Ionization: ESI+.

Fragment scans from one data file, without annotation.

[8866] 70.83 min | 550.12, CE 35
436.65/30
444.80/22
463.43/24
479.74/24
481.35/15
491.59/34
493.07/28
495.02/23
505.60/36
506.69/29
507.54/53
532.34/55
533.17/57
533.87/33
537.93/50
538.76/40
539.97/81
541.05/100
542.10/20
543.41/23
544.26/14
548.09/22

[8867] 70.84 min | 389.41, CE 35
129.95/21
143.03/11
260.09/9
269.85/8
270.83/7
324.79/8
345.25/21
346.42/24
347.25/16
348.30/7
351.27/12
363.83/8
365.95/10
370.20/30
371.18/64
372.24/40
373.22/8
374.46/18
375.50/22
380.16/100
381.13/20
381.92/7

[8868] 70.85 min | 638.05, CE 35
451.51/12
509.52/18
521.68/13
522.47/11
523.66/11
524.41/17
557.88/12
568.01/17
575.74/12
576.52/12
577.45/22
593.95/16
595.07/27
619.30/53
620.39/92
621.36/100
623.51/12
625.32/16
626.54/23
628.64/41
629.54/13
630.44/14

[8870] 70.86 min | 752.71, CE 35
353.16/21
354.33/41
423.25/18
441.38/19
468.24/41
469.29/36
475.39/36
476.42/25
477.53/19
485.22/30
486.32/38
487.38/18
566.71/49
622.92/22
623.84/25
662.55/26
663.49/23
665.88/18
666.94/100
667.57/75
734.59/25
735.37/25

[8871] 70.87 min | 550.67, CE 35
410.35/31
412.40/26
422.30/27
431.72/19
435.42/20
439.30/27
440.09/24
465.26/17
466.49/27
475.64/16
476.73/19
490.88/21
508.33/16
532.13/51
533.19/59
534.09/76
535.14/48
538.69/60
540.38/96
541.35/100
542.38/29
544.11/18

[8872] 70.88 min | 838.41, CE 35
755.47/7
759.63/5
762.64/3
765.34/5
768.86/3
772.19/5
774.91/4
775.99/8
777.21/17
779.43/3
793.32/6
794.20/3
817.64/4
818.54/8
820.01/9
820.97/13
822.30/14
822.99/10
824.54/13
825.24/100
826.85/20
829.36/19

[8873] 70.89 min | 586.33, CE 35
459.69/12
479.45/17
481.01/12
494.66/13
501.23/11
509.64/18
515.59/30
518.33/17
521.68/13
522.61/14
531.60/12
541.60/22
542.51/11
544.24/12
566.06/14
568.30/46
570.25/14
571.98/31
574.16/16
576.51/37
577.63/100
586.56/21

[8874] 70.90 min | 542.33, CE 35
315.26/15
355.26/27
416.85/15
455.03/13
472.26/16
479.35/19
480.85/15
484.03/13
497.40/32
498.39/34
499.33/19
524.46/100
525.41/51
526.74/16
527.65/39
528.41/13
529.93/30
530.70/23
531.51/16
532.61/74
533.80/27
535.67/19

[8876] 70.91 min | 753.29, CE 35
423.20/19
467.26/15
468.25/32
470.35/15
471.54/15
485.53/17
487.40/39
567.20/32
597.23/15
604.64/13
623.52/17
624.98/63
662.89/14
663.57/25
667.07/77
667.82/100
668.55/20
681.63/17
693.02/16
735.10/23
736.11/64
743.51/16

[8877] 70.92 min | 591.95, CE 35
432.24/18
435.18/22
473.93/24
479.37/20
499.21/27
510.70/19
515.29/23
518.66/23
547.35/23
548.18/23
549.33/32
573.51/78
574.40/79
575.28/88
576.49/26
578.68/31
579.62/100
580.80/67
582.11/58
582.80/83
586.20/22
592.08/27

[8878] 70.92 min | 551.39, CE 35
365.36/17
382.63/15
410.41/12
423.37/16
466.37/13
481.96/22
487.08/17
489.09/23
506.38/18
507.56/30
509.44/52
510.81/14
533.36/77
534.39/94
535.61/14
536.58/24
538.63/23
539.98/40
541.08/83
541.83/40
542.55/100
546.20/24

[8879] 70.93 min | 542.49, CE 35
355.30/18
396.28/14
449.01/14
458.26/30
477.22/28
479.30/22
483.73/33
498.26/51
499.61/21
500.88/14
524.32/94
525.50/90
526.66/32
527.79/34
529.71/73
530.68/44
531.76/32
532.67/52
533.40/100
534.49/17
536.32/18
542.80/13

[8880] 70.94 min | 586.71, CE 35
471.58/19
502.22/17
503.90/25
514.73/62
516.78/24
519.78/37
520.77/24
525.84/34
542.51/41
544.60/27
552.80/17
568.23/43
569.14/71
570.09/40
571.26/33
573.35/45
574.44/83
575.30/30
577.22/39
578.01/100
579.89/27
586.58/24

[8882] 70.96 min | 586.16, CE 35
465.25/16
472.31/17
492.81/24
506.15/22
521.20/27
527.51/23
528.93/30
533.07/32
541.25/32
543.21/30
544.14/29
565.77/27
567.21/29
568.25/51
568.89/40
569.79/57
570.99/26
573.61/17
575.71/29
577.06/100
577.83/28
582.15/22

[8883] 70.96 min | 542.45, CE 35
315.42/18
355.32/19
425.28/20
430.28/19
455.46/22
463.64/14
470.87/21
479.51/34
482.44/14
497.80/27
498.48/40
500.38/21
524.20/100
525.36/86
526.33/14
527.97/26
530.10/39
530.97/27
531.93/71
532.93/47
533.95/50
542.26/22

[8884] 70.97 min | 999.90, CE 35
474.29/9
777.57/15
779.87/17
804.99/14
806.27/26
827.24/12
868.08/17
877.26/10
890.67/19
911.21/15
913.18/12
916.13/15
921.28/28
924.26/27
933.35/18
936.47/20
939.49/36
981.43/100
982.55/27
984.50/26
985.32/19
988.19/13

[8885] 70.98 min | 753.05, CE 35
261.17/18
354.11/21
355.16/22
442.35/21
468.44/24
469.66/35
476.52/31
477.33/22
486.33/33
510.06/51
551.93/18
567.56/18
568.35/23
585.91/19
624.95/28
625.68/25
659.39/22
662.68/19
667.27/100
668.06/32
734.70/34
735.67/44

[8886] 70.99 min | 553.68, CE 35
339.12/23
355.47/19
424.86/21
439.55/20
466.93/17
472.08/25
481.37/28
490.27/21
495.28/20
509.31/34
510.62/66
511.42/58
533.68/19
535.39/75
536.25/42
537.28/45
538.13/67
541.30/74
542.31/60
543.51/71
544.33/100
545.27/50

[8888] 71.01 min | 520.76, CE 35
322.91/14
331.24/9
370.59/6
371.43/7
384.44/7
385.20/22
386.11/13
393.14/6
393.98/6
435.02/42
436.03/18
448.61/84
449.26/100
450.02/84
475.46/45
476.39/16
477.36/6
499.73/21
500.66/23
503.13/6
508.56/37
509.48/7

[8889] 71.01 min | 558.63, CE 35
389.20/10
448.40/11
466.48/11
486.63/17
488.20/13
494.34/12
500.31/11
514.25/25
515.32/20
517.07/15
540.38/40
541.10/100
542.32/20
543.80/16
546.22/9
546.93/12
547.63/13
548.88/40
549.83/30
550.48/14
551.80/11
558.96/9

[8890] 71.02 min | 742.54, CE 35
324.29/4
370.39/2
415.28/1
423.55/1
441.30/34
455.44/1
471.26/1
475.54/1
483.49/2
484.29/5
512.40/15
588.36/6
597.49/12
607.48/6
625.49/100
668.39/1
677.98/2
680.57/1
724.45/18
725.55/2
727.06/3
728.42/1

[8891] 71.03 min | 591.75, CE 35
412.88/14
449.71/24
462.18/29
463.30/20
476.38/17
477.28/13
510.69/17
518.78/26
523.94/20
530.38/22
533.29/14
534.24/15
548.53/45
549.82/36
573.38/100
574.20/34
575.06/41
575.84/40
579.45/36
580.22/17
581.98/62
583.08/80

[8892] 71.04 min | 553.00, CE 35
355.39/35
365.26/25
379.36/36
438.99/27
463.74/20
466.67/20
496.76/17
510.41/30
511.36/20
513.34/20
533.17/22
534.20/32
535.17/100
536.16/62
537.26/48
538.27/20
540.73/50
541.98/16
542.67/24
543.30/51
544.28/25
546.65/17

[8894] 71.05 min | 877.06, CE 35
761.77/10
766.09/11
785.63/13
803.80/11
804.55/24
806.43/14
810.00/10
810.95/24
813.47/21
814.20/14
815.51/19
817.47/17
832.12/11
856.84/13
858.51/100
859.30/55
860.27/29
861.40/24
862.66/25
863.32/25
864.18/11
865.10/26

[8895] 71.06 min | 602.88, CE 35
407.05/14
460.27/17
467.09/12
473.46/17
518.48/24
531.01/28
538.67/30
542.83/18
544.25/17
558.18/16
559.10/25
561.33/20
584.67/93
586.47/63
587.31/25
588.08/41
589.32/20
591.04/14
592.60/30
593.40/100
594.25/34
602.98/24

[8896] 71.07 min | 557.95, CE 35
354.96/21
427.26/18
432.07/19
442.80/21
476.23/18
488.48/27
489.36/32
513.32/75
514.13/37
515.25/42
522.49/20
532.31/18
539.41/83
540.49/100
541.40/46
542.46/52
543.32/31
545.79/35
547.88/90
548.81/100
551.95/48
557.73/31

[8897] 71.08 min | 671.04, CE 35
375.71/21
403.04/22
529.35/16
540.37/19
542.99/16
557.37/17
581.48/16
583.69/39
586.36/24
589.14/17
623.08/20
627.25/24
650.59/17
652.45/83
653.33/81
654.54/47
655.15/16
655.79/63
656.61/23
658.98/52
661.63/100
662.51/29

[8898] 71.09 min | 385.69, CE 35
255.94/20
300.79/22
311.90/31
315.13/27
318.62/21
321.73/25
330.10/20
340.93/57
342.06/36
357.88/37
358.89/25
367.23/100
368.23/77
369.18/22
370.19/35
371.21/89
372.11/29
375.76/29
376.56/33
377.62/32
381.45/20
385.96/55

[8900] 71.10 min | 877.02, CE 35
597.95/10
739.20/7
750.30/13
794.82/9
796.31/9
803.91/9
804.55/11
806.79/8
808.42/15
809.68/8
811.86/10
812.81/14
813.75/8
816.23/17
857.14/10
858.73/100
859.73/57
860.64/21
861.74/8
863.12/36
863.74/24
864.92/22

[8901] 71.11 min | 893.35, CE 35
675.28/11
702.44/11
775.63/38
777.52/11
799.35/13
804.73/14
805.77/15
807.54/23
810.67/13
815.56/13
820.96/50
822.66/12
828.66/14
830.57/29
832.57/21
848.81/14
849.90/20
873.34/35
874.98/100
875.85/46
878.53/56
880.84/33

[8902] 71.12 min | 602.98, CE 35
451.46/16
488.57/12
517.25/12
518.33/22
528.99/15
537.27/25
538.42/14
559.16/13
560.40/23
561.18/13
583.04/20
584.19/47
585.05/13
586.28/49
587.81/13
589.02/14
590.50/67
591.40/23
592.21/37
593.48/100
596.69/13
603.15/22

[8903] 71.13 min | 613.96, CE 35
355.34/14
445.47/31
450.06/17
455.86/26
457.57/16
482.58/33
486.17/15
527.97/29
550.48/32
553.06/14
555.08/26
556.60/14
595.49/89
596.43/100
599.22/15
600.09/54
600.77/33
601.52/76
604.58/83
605.51/38
608.29/18
614.00/34

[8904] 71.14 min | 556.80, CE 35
449.47/15
466.67/15
471.03/17
473.24/19
484.34/15
489.32/22
498.91/29
512.15/19
513.26/28
514.25/32
516.59/15
536.63/35
537.61/15
538.54/74
539.48/100
540.36/35
544.38/27
545.50/18
546.42/38
547.65/48
548.46/56
557.06/32

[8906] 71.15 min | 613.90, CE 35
445.51/33
448.13/18
457.12/17
474.37/27
482.55/18
492.40/16
500.76/25
523.52/17
542.49/27
545.03/24
550.13/20
554.74/18
567.48/18
570.29/31
595.38/65
596.44/100
597.84/52
599.28/26
601.62/52
604.30/59
605.06/19
606.16/24

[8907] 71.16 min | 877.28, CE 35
642.50/14
730.84/11
761.75/13
763.58/21
798.99/15
801.45/11
803.52/13
804.72/24
807.78/19
808.92/13
811.90/15
812.99/28
832.62/20
833.33/18
857.03/12
858.37/21
859.13/100
860.17/54
862.29/13
863.08/44
864.07/13
864.99/20

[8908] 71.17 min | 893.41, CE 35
707.13/22
766.78/18
783.90/17
804.53/21
805.21/25
807.71/22
814.09/18
820.18/18
821.78/24
822.51/32
826.58/29
827.45/29
828.49/22
849.49/21
873.26/36
874.91/100
875.58/49
876.74/22
877.46/38
879.22/19
880.18/18
881.15/38

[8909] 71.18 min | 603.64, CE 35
448.98/25
492.13/32
514.38/31
516.00/24
525.07/23
526.46/27
532.32/27
535.35/26
538.90/49
542.03/50
558.75/26
560.29/86
583.16/25
585.27/63
587.00/70
588.01/54
588.78/37
590.52/54
591.37/100
594.57/33
595.31/25
603.74/33

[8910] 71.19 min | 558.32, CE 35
355.46/19
431.28/18
441.22/18
485.52/22
487.38/32
489.27/37
493.16/25
500.16/27
501.09/17
513.17/19
514.11/56
538.55/21
540.16/100
541.45/96
542.77/29
543.66/21
546.11/93
547.14/39
548.05/40
548.89/68
549.63/75
552.04/51

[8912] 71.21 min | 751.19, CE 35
240.17/9
353.13/22
354.28/19
371.32/9
388.35/10
422.34/16
440.35/15
450.35/11
457.46/10
467.32/28
468.26/31
475.45/47
476.55/9
485.29/44
508.57/17
565.60/44
622.21/22
661.58/40
662.55/11
665.68/100
733.02/17
733.68/14

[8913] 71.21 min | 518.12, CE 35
171.08/8
322.27/60
368.58/8
371.23/6
373.66/9
382.71/41
388.25/6
391.41/14
433.00/25
438.19/27
446.72/100
447.39/39
454.95/15
455.88/35
475.23/78
499.01/12
499.99/19
500.88/12
501.60/6
502.45/7
506.72/81
508.54/24

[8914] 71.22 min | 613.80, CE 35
344.92/24
409.08/25
445.55/42
469.77/23
498.45/47
523.47/76
531.18/28
548.63/29
552.36/50
566.65/26
569.23/64
570.33/62
571.44/34
595.50/77
596.51/89
597.76/43
599.37/26
601.53/25
602.41/52
603.51/25
604.16/75
605.12/100

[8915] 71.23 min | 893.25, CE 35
638.24/33
677.93/23
774.23/22
799.37/20
813.29/27
819.28/50
820.48/39
822.64/29
826.07/33
829.16/61
830.12/43
831.43/53
848.09/31
849.01/33
851.10/22
874.53/100
875.54/100
876.62/46
877.64/65
878.57/42
880.40/25
884.68/39

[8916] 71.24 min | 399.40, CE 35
270.48/20
286.03/53
292.95/18
314.01/17
326.23/100
327.32/49
340.27/53
342.35/24
343.30/16
354.10/17
355.22/29
357.29/16
358.45/21
381.16/63
382.24/29
383.24/25
385.88/23
386.91/17
387.82/20
390.25/36
391.48/38
399.38/25

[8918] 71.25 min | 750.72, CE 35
308.35/8
315.27/8
325.17/9
353.23/21
354.25/19
371.30/12
388.40/8
422.35/14
440.36/16
450.26/10
457.28/10
467.23/26
468.36/32
475.44/51
485.35/43
508.63/20
565.64/46
622.10/25
661.48/45
662.60/8
665.62/100
733.13/36

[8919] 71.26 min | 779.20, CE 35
475.36/19
525.45/14
542.43/16
576.02/21
585.15/44
639.78/15
640.64/22
649.26/34
661.42/22
665.51/18
694.23/13
696.35/11
704.95/18
705.76/40
714.14/16
760.66/100
761.53/28
762.17/14
763.43/54
764.23/25
769.13/39
769.76/64

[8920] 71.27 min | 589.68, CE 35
461.29/27
472.33/16
475.05/19
497.24/18
498.78/16
509.22/15
521.44/14
544.66/20
546.09/16
548.87/15
549.67/28
555.50/19
571.21/100
572.24/42
573.37/18
574.58/50
577.32/88
578.36/33
579.96/61
580.68/72
583.09/19
589.48/45

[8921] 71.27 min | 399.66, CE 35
270.00/39
285.97/85
325.08/25
326.16/87
327.25/60
329.32/40
334.79/30
339.94/36
341.11/81
342.06/49
343.09/58
344.03/28
355.19/63
356.18/59
357.33/25
372.75/25
381.12/100
382.29/60
390.02/62
390.80/83
391.63/36
400.04/56

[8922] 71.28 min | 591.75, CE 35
229.00/11
394.28/11
502.77/11
505.97/15
514.91/13
519.20/11
521.46/11
523.45/12
527.43/17
532.42/12
533.56/41
547.31/16
548.60/37
549.35/16
573.44/28
574.11/44
575.05/49
575.87/20
577.57/17
579.19/19
580.17/22
582.23/100

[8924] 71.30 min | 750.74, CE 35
315.27/9
353.18/21
354.23/18
371.27/9
388.38/9
422.32/16
440.35/15
450.09/14
457.44/8
467.44/35
468.32/25
475.41/52
485.29/45
508.49/15
565.40/33
566.10/10
621.92/16
661.56/40
662.55/8
665.69/100
732.98/21
733.65/13

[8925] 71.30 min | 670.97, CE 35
474.95/17
525.95/14
535.51/12
541.61/18
562.61/23
584.87/13
587.79/20
608.94/14
611.88/18
613.48/15
626.78/25
627.50/15
628.35/15
651.08/12
652.34/55
653.43/60
654.38/19
656.10/22
656.86/21
659.51/29
661.68/100
662.89/20

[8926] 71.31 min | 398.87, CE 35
286.25/56
311.51/27
325.65/100
326.33/38
327.37/39
331.38/40
339.67/31
340.89/39
342.24/26
343.25/36
344.02/26
354.21/54
357.17/38
380.33/60
381.21/97
383.29/46
384.29/43
385.12/34
389.27/60
390.50/32
391.13/41
399.05/43

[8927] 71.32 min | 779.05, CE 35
426.29/15
475.46/16
542.29/14
576.20/15
584.16/14
585.08/47
640.16/29
648.75/38
649.63/17
661.41/21
693.72/16
705.27/49
706.01/15
714.00/12
714.68/16
759.90/35
760.72/97
761.70/26
763.27/100
764.15/15
769.00/72
769.62/68

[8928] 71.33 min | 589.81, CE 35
363.29/21
396.38/37
452.04/16
461.45/21
475.30/20
498.79/19
507.33/19
520.86/16
524.42/36
547.70/48
571.46/38
572.27/90
573.20/33
574.01/27
574.85/21
575.83/40
577.70/45
578.83/33
580.48/100
581.21/28
582.21/25
590.18/19

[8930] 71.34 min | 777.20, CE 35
561.57/8
583.21/11
638.79/8
644.59/9
647.69/15
661.60/6
683.36/7
690.33/6
692.19/6
694.93/7
695.64/8
703.73/23
704.58/17
711.88/7
712.76/11
713.49/7
731.21/16
755.60/7
759.42/100
761.10/6
762.11/76
768.11/19

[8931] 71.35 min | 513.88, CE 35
170.95/6
342.86/5
355.31/6
366.33/9
375.22/25
376.02/10
439.38/43
440.28/5
451.43/5
457.01/13
469.09/9
470.17/6
494.62/24
495.36/25
496.27/11
498.14/6
499.01/6
500.10/25
501.73/100
502.74/16
504.58/8
507.43/29

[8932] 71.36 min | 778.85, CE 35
426.21/12
475.37/11
576.12/12
584.27/16
585.03/35
639.74/21
648.76/34
649.53/11
661.60/12
693.25/11
696.72/15
704.76/40
705.44/24
706.13/15
714.24/21
734.14/13
759.86/54
760.54/82
761.21/49
763.11/100
768.98/82
769.69/34

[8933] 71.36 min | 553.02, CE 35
365.25/30
379.29/16
424.26/19
480.56/35
481.36/23
482.78/16
489.56/25
509.58/20
510.63/26
512.17/17
534.31/31
535.25/100
536.62/66
537.53/44
538.48/31
540.85/39
542.06/65
543.02/43
543.70/76
544.56/75
546.73/20
552.77/19

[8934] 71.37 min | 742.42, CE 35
324.24/6
370.21/3
441.31/44
484.43/6
512.45/17
588.20/10
590.03/3
597.51/10
607.60/13
625.38/100
629.26/4
656.59/6
668.21/5
675.82/3
678.99/6
724.41/35
725.39/4
726.93/7
727.78/3
732.71/6
733.67/7
734.43/4

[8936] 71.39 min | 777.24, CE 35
561.39/8
574.34/6
583.59/16
638.69/8
644.51/11
647.75/16
661.63/7
683.22/8
692.29/9
694.86/7
695.53/8
703.89/28
704.62/19
712.30/11
713.32/17
731.29/21
733.57/7
755.46/9
759.29/100
760.04/15
762.14/98
768.16/28

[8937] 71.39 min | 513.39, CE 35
170.98/7
319.89/9
355.21/6
370.83/6
375.50/47
382.94/7
430.68/8
439.51/43
440.47/7
444.92/6
450.99/11
456.86/13
486.69/6
494.64/10
495.30/27
496.45/29
497.48/7
500.12/14
501.10/20
501.96/100
503.05/15
504.14/10

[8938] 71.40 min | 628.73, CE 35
356.31/11
385.26/13
460.35/10
467.60/10
495.26/9
499.12/10
506.26/14
515.34/16
541.41/20
564.90/16
566.11/17
572.66/20
583.58/16
584.62/24
587.87/28
610.33/76
611.39/100
612.52/11
613.65/11
616.37/17
618.92/56
620.02/23

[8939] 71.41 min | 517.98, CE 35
171.10/8
322.24/31
368.91/7
382.76/39
391.17/11
432.80/13
437.99/17
445.26/9
446.75/100
447.44/8
454.76/19
455.74/32
474.76/28
475.46/49
498.82/11
499.62/10
500.43/12
501.15/15
505.86/12
506.65/65
507.86/8
508.67/12

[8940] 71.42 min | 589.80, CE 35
345.28/39
475.80/34
499.96/31
502.41/39
503.24/44
505.01/54
511.99/31
513.33/33
545.13/35
546.38/48
554.90/35
563.58/38
571.32/100
572.37/32
573.55/82
575.00/65
577.21/79
578.01/52
579.07/34
580.10/95
581.12/83
589.69/52
